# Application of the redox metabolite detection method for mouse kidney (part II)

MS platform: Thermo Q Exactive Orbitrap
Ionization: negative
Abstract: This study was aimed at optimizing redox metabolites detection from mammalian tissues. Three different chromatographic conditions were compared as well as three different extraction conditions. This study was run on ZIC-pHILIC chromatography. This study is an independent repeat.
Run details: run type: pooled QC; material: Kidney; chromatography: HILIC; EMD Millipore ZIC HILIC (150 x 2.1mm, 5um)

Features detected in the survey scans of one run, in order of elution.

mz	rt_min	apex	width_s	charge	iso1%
154.948	5.29	7.3e4	16	-	-
125.061	5.29	5.3e4	6	-	-
245.114	5.29	5.0e4	19	-	-
250.948	5.29	4.6e4	4	-	-
197.006	5.31	3.4e5	22	-	-
288.986	5.31	1.9e5	21	-	-
337.014	5.31	1.7e5	24	1	4
574.969	5.31	1.1e5	20	1	27
235.082	5.31	8.7e4	21	-	-
115.021	5.31	8.6e4	24	-	-
394.931	5.31	7.9e4	7	-	-
192.998	5.31	7.6e4	12	-	-
331.008	5.31	6.8e4	7	-	-
169.087	5.31	6.7e4	24	-	-
225.186	5.31	5.9e4	7	-	-
232.924	5.31	5.7e4	4	-	-
392.048	5.31	5.2e4	4	-	-
276.017	5.31	4.9e4	6	-	-
89.047	5.33	1.1e5	15	-	-
302.970	5.33	1.0e5	3	-	-
278.952	5.33	8.5e4	13	-	-
149.995	5.33	8.4e4	30	-	-
201.024	5.33	8.0e4	25	-	-
583.015	5.33	7.9e4	19	-	-
309.026	5.33	6.7e4	12	-	-
266.151	5.33	5.5e4	6	-	-
360.050	5.33	5.0e4	10	-	-
170.082	5.33	4.6e4	12	-	-
289.037	5.33	4.5e4	12	-	-
245.047	5.35	1.1e5	15	-	-
251.004	5.35	4.5e4	14	-	-
155.002	5.36	1.4e5	6	-	-
372.971	5.36	8.3e4	34	-	-
146.025	5.36	6.7e4	22	-	-
394.987	5.36	6.6e4	9	-	-
194.906	5.36	6.3e4	25	-	-
107.991	5.36	6.3e4	12	-	-
224.083	5.36	6.1e4	13	-	-
135.045	5.36	5.9e4	42	-	-
318.944	5.36	5.5e4	14	-	-
230.981	5.36	5.4e4	4	-	-
301.057	5.36	5.3e4	4	-	-
183.103	5.36	4.8e4	42	-	-
276.932	5.38	9.3e4	22	-	-
165.997	5.38	8.6e4	31	-	-
98.025	5.38	8.2e4	82	-	-
141.092	5.38	5.7e4	6	-	-
262.977	5.38	5.1e4	12	-	-
239.202	5.38	5.0e4	8	-	-
89.022	5.41	3.1e5	10	-	-
160.950	5.41	9.2e4	140	-	-
99.007	5.41	8.2e4	25	-	-
155.072	5.41	7.1e4	21	-	-
89.002	5.41	6.9e4	9	-	-
127.077	5.41	5.9e4	37	-	-
163.113	5.41	5.8e4	18	-	-
194.046	5.43	5.2e5	27	1	13
150.002	5.43	1.3e5	28	-	-
182.989	5.43	8.7e4	33	-	-
105.989	5.43	7.2e4	12	-	-
395.000	5.43	4.6e4	13	-	-
96.978	5.46	2.6e5	9	-	-
86.000	5.46	2.3e5	123	-	-
241.021	5.46	1.5e5	22	-	-
275.996	5.46	1.3e5	31	-	-
401.012	5.46	6.5e4	35	-	-
187.098	5.46	5.6e4	22	-	-
173.958	5.46	4.8e4	25	-	-
123.999	5.48	1.9e5	27	-	-
152.002	5.48	1.6e5	28	-	-
235.954	5.48	1.4e5	25	-	-
120.999	5.48	6.9e4	22	-	-
399.237	5.48	6.3e4	11	-	-
320.896	5.48	5.0e4	22	-	-
230.010	5.51	3.3e5	27	-	-
103.015	5.51	3.1e5	19	-	-
184.968	5.51	7.1e4	27	-	-
763.566	5.51	4.8e4	7	-	-
132.929	5.51	4.8e4	7	-	-
222.982	5.51	4.6e4	6	-	-
131.091	5.53	2.7e5	22	-	-
146.966	5.53	2.2e5	28	-	-
204.913	5.53	1.4e5	27	-	-
228.932	5.53	1.3e5	19	-	-
197.031	5.53	1.2e5	33	-	-
253.039	5.53	9.1e4	18	-	-
125.900	5.53	7.9e4	15	-	-
315.056	5.53	4.7e4	8	-	-
321.001	5.55	7.9e4	25	-	-
137.105	5.56	2.3e5	21	-	-
161.046	5.56	2.2e5	21	-	-
254.096	5.56	1.7e5	16	1	19
188.939	5.56	1.7e5	27	-	-
386.974	5.56	1.4e5	20	-	-
195.076	5.56	9.5e4	18	-	-
269.126	5.56	9.1e4	16	-	-
375.023	5.56	7.8e4	12	-	-
244.906	5.56	7.6e4	15	-	-
207.139	5.56	7.4e4	94	-	-
233.030	5.58	2.1e5	24	1	15
224.011	5.58	8.2e4	25	-	-
367.991	5.58	7.9e4	24	-	-
179.989	5.58	6.2e4	24	-	-
387.151	5.58	5.2e4	10	-	-
394.986	5.60	5.0e4	9	-	-
265.025	5.61	1.8e5	24	-	-
113.024	5.61	1.5e5	25	-	-
215.054	5.61	9.7e4	18	-	-
257.089	5.61	6.3e4	21	-	-
256.068	5.61	4.6e4	15	-	-
366.987	5.63	4.7e5	27	-	-
354.141	5.63	7.9e4	12	1	27
159.030	5.63	5.8e4	16	-	-
194.991	5.63	4.6e4	9	-	-
245.039	5.65	8.9e4	15	-	-
155.002	5.66	4.7e5	22	-	-
206.950	5.66	6.5e4	27	-	-
127.040	5.66	5.1e4	22	-	-
174.013	5.68	2.9e5	24	1	17
142.999	5.68	1.2e5	9	-	-
193.009	5.68	5.8e4	16	-	-
229.049	5.68	5.1e4	6	-	-
114.936	5.71	1.3e5	95	-	-
147.947	5.71	6.9e4	24	-	-
365.037	5.73	4.3e5	15	-	-
116.035	5.73	2.7e5	22	-	-
163.025	5.73	1.6e5	65	-	-
378.988	5.73	1.1e5	18	1	25
334.027	5.73	1.0e5	15	1	26
343.113	5.73	6.1e4	10	-	-
177.041	5.73	5.6e4	19	-	-
330.070	5.76	1.5e5	18	-	-
142.015	5.78	1.1e5	15	-	-
196.073	5.78	9.7e4	16	-	-
395.020	5.78	7.6e4	17	-	-
74.025	5.78	5.4e4	30	-	-
118.041	5.78	4.5e4	24	-	-
217.083	5.81	1.6e5	15	-	-
126.905	5.81	1.6e5	18	-	-
366.040	5.81	8.1e4	10	-	-
128.030	5.81	7.0e4	13	-	-
417.007	5.81	6.2e4	12	-	-
168.028	5.81	5.3e4	12	-	-
293.997	5.83	4.7e4	21	-	-
150.017	5.83	2.5e5	16	-	-
132.930	5.83	5.9e4	19	-	-
230.990	5.83	5.0e4	21	-	-
387.821	5.83	4.6e4	12	-	-
450.125	5.83	4.6e4	9	-	-
302.001	5.85	1.1e5	10	-	-
155.010	5.86	2.2e5	13	-	-
329.048	5.86	2.2e5	18	-	-
305.030	5.86	1.6e5	19	1	15
232.925	5.86	1.2e5	4	-	-
137.025	5.86	1.0e5	24	-	-
418.099	5.86	9.4e4	12	-	-
190.010	5.86	8.7e4	15	-	-
202.109	5.86	7.1e4	33	-	-
188.093	5.86	5.9e4	47	-	-
318.932	5.86	5.6e4	6	-	-
452.593	5.86	5.3e4	7	-	-
267.088	5.86	5.2e4	4	-	-
345.023	5.86	5.0e4	22	-	-
352.051	5.86	4.8e4	18	-	-
311.086	5.86	4.8e4	12	-	-
170.997	5.86	4.5e4	6	-	-
202.029	5.88	3.3e5	91	-	-
352.089	5.88	3.2e5	14	1	18
99.009	5.88	3.1e5	13	-	-
396.117	5.88	1.5e5	13	1	20
334.078	5.88	1.4e5	16	1	23
449.025	5.88	6.1e4	13	-	-
470.190	5.88	6.1e4	15	1	45
244.986	5.88	5.2e4	10	-	-
129.032	5.88	5.2e4	13	-	-
139.999	5.88	5.1e4	15	-	-
168.008	5.88	4.9e4	15	-	-
348.092	5.88	4.6e4	13	-	-
122.025	5.88	4.6e4	24	-	-
267.059	5.90	6.3e4	12	-	-
321.066	5.91	2.3e5	12	-	-
319.079	5.91	9.3e4	12	-	-
579.120	5.91	6.3e4	15	-	-
91.040	5.91	6.2e4	31	-	-
159.066	5.91	5.4e4	37	-	-
231.982	5.91	5.1e4	4	-	-
158.119	5.91	5.1e4	12	-	-
331.072	5.91	4.6e4	7	-	-
268.070	5.92	1.5e5	18	-	-
147.066	5.93	8.4e4	15	-	-
175.019	5.93	6.7e4	46	-	-
557.138	5.95	1.7e5	15	1	21
323.031	5.95	5.4e4	12	-	-
535.154	5.95	3.4e5	15	1	27
351.056	5.95	3.1e5	20	-	-
136.028	5.95	1.9e5	21	-	-
133.014	5.95	8.3e4	39	-	-
105.989	5.95	6.2e4	40	-	-
170.082	5.95	6.1e4	36	-	-
307.066	5.95	5.6e4	18	-	-
